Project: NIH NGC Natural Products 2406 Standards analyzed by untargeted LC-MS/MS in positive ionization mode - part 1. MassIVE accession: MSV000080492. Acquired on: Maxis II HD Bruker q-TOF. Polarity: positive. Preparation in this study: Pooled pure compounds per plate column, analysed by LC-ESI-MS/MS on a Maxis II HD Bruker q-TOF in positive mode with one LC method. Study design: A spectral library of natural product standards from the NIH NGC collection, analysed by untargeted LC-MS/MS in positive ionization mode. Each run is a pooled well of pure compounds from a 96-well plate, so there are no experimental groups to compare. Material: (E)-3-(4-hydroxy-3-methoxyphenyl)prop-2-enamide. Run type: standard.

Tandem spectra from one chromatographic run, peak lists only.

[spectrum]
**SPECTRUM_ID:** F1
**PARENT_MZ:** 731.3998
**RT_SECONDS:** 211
144.101/100
172.133/67
172.096/35
200.126/24
315.199/19
343.223/16
272.149/13
72.081/10
339.057/8
533.306/7
201.132/6
542.334/6
671.394/6
173.133/6
486.263/5
329.200/5
343.175/5
713.391/5
436.204/4
273.126/4
443.242/4
544.302/3
415.217/3
600.328/3
677.304/3
190.105/3
642.364/3
514.296/2

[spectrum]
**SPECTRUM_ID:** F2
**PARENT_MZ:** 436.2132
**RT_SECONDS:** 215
436.217/100
264.111/20
246.098/17
274.099/16
98.059/15
336.662/14
223.093/14
154.122/12
292.116/12
228.082/11
373.166/11
182.110/11
292.079/10
349.664/9
210.059/9
130.994/8
73.083/7
83.050/7
386.692/7
242.111/7
172.098/6
192.051/6
232.093/6
182.043/6
345.131/6
105.045/6
214.072/5
363.145/5
186.103/5
254.141/5
310.115/5
426.238/5
220.053/5
330.114/5
256.079/5
319.143/5

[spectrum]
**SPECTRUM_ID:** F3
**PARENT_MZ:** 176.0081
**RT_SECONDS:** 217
95.009/100
86.003/32
116.005/29
76.997/22
104.013/18
95.986/15
146.007/15
99.993/8
76.981/8
102.943/7
76.959/7
117.005/6
109.984/6
80.035/5
137.003/5
147.006/5
95.106/5
86.992/5
105.059/4
106.999/4
94.981/4
79.018/3

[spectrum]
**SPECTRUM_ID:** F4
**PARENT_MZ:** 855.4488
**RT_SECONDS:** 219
855.458/100
312.146/15
411.212/13
610.343/6
594.317/5
511.276/4
395.184/4
656.336/2
467.236/2
573.809/2
509.909/2
314.157/1
181.091/1
294.140/1
814.137/1
439.256/1
349.221/1
349.188/1
350.181/1
520.219/1
312.110/1
411.120/1
240.114/1
413.196/1
224.092/1
466.208/1
512.260/1
311.166/1
520.127/1
421.196/1
268.125/1
396.176/1
609.225/1
679.372/1
682.341/1
141.050/1

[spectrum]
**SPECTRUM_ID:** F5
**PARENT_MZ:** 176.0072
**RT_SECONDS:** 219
95.007/100
86.002/73
116.004/45
76.999/28
104.014/28
86.991/21
146.008/17
95.999/13
136.997/12
99.992/11
86.057/11
116.996/10
77.988/10
137.078/9
136.947/7
138.971/6
106.999/6
78.013/5
125.013/5

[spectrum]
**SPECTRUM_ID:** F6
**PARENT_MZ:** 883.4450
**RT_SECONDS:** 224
883.451/100
312.142/13
411.209/13
423.174/8
610.333/6
511.263/5
495.239/4
512.270/3
622.296/3
412.205/2
439.172/2
252.082/2
424.177/2
240.121/2
313.142/1
881.466/1
311.139/1
684.336/1
222.107/1
294.135/1
807.180/1
500.262/1
842.242/1
682.388/1
841.513/1
411.251/1
783.399/1
114.065/1
781.297/1
838.467/1
324.175/1
172.098/1
622.253/1
841.416/1
230.114/1
293.135/1

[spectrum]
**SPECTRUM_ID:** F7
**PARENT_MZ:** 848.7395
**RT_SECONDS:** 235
415.141/100
437.122/85
357.098/60
471.097/29
416.141/27
489.108/25
434.113/25
331.083/22
345.097/12
358.102/11
342.074/8
472.103/8
490.111/8
641.182/7
327.051/7
453.084/6
449.085/6
641.684/5
316.060/5
474.086/4
431.069/4
343.075/4
435.060/4
417.146/3
454.085/3
351.053/3
319.085/3
642.190/3
456.080/3
435.115/3
475.086/3
415.067/2
491.117/2

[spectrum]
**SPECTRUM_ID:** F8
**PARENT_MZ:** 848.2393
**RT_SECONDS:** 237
437.121/100
415.140/47
357.103/27
489.109/18
471.083/17
342.067/15
449.076/14
345.100/13
472.105/11
416.146/11
808.006/7
358.100/6
434.114/6
417.148/6
490.115/5
331.085/5
807.938/5
117.089/4
202.976/4
365.062/4
475.079/4
399.028/4
401.969/4
352.042/4
328.049/4
415.052/3
441.009/3
175.868/3
281.056/3
474.085/3
496.134/3
695.992/3
198.116/3
172.132/3
330.068/3
445.187/3

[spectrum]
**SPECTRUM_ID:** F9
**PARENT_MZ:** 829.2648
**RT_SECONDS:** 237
415.140/100
357.096/33
331.079/28
358.100/21
416.138/20
355.080/15
327.052/12
332.088/11
316.056/8
257.054/7
356.083/7
345.102/6
309.043/6
318.093/5
289.039/5
299.063/4
119.088/4
303.058/4
428.155/4
233.177/4
324.004/4
343.083/4
131.086/3
300.051/3
414.226/3
278.059/3
469.240/3
371.114/3
97.066/3
398.131/3
724.165/3
313.068/3
437.115/2
413.121/2
418.767/2
342.082/2

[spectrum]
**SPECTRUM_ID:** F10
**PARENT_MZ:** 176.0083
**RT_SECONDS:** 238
95.010/100
104.014/86
146.006/36
86.004/25
125.008/23
96.008/18
87.005/13
70.060/12
99.979/10
80.011/10
137.001/9

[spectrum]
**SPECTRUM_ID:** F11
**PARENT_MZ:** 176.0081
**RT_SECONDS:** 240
95.009/100
86.004/34
125.009/27
104.014/24
116.003/22
107.002/19
77.987/13
117.003/11
76.999/11
109.986/10
97.009/9
86.993/9
137.004/9
123.868/8
106.972/5
81.994/4

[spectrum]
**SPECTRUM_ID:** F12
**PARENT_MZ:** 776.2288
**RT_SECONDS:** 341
299.062/100
355.069/100
285.008/59
225.043/56
371.102/46
359.030/30
223.063/30
429.092/26
266.999/25
445.123/24
356.070/23
281.048/21
73.045/19
300.064/16
167.054/16
446.115/15
360.031/13
372.104/13
226.041/13
286.014/12
341.021/12
373.081/12
297.079/11
91.056/11
149.048/9
430.091/9
361.026/7
342.993/7
227.036/6
239.090/6
503.120/6
268.979/6
209.008/6
447.107/5
147.066/5
342.021/5

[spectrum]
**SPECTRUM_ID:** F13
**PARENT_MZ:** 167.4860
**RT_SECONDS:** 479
101.995/100
100.002/80
108.015/45
88.009/28
138.018/28
109.009/27
152.001/27
92.988/17
121.942/16
91.999/15
83.986/15
87.018/15
110.012/14
102.997/13
120.932/12
91.985/11
155.022/11
84.961/10
111.000/10
136.926/10
155.990/10
133.987/9
90.993/9
113.943/9
78.011/9
153.901/8
101.004/6
158.940/5

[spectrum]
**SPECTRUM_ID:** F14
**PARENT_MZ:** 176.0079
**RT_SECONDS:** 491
95.009/100
86.002/41
104.015/30
116.005/26
125.010/22
95.997/16
149.994/10
117.007/7
107.991/6
106.999/5
77.990/5
82.981/5
78.978/5
77.002/5
146.005/4
100.983/4
117.134/3
69.986/3
97.990/3
89.079/2

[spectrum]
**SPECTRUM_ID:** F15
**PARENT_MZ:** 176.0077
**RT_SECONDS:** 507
95.008/100
86.003/21
104.014/18
86.993/16
146.008/14
77.000/13
125.007/12
96.006/9
116.004/6
98.013/4
129.006/4
107.001/4
97.997/3
120.961/3
144.040/3
108.994/3
91.115/2

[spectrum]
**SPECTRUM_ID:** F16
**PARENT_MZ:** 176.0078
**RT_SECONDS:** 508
95.009/100
95.998/66
116.007/46
86.004/35
76.997/25
104.014/23
125.010/21
77.985/14
146.007/12
104.075/12
72.991/9
97.996/9
74.013/9
107.001/8
95.116/7
86.993/6
154.964/5
102.945/4
118.949/4
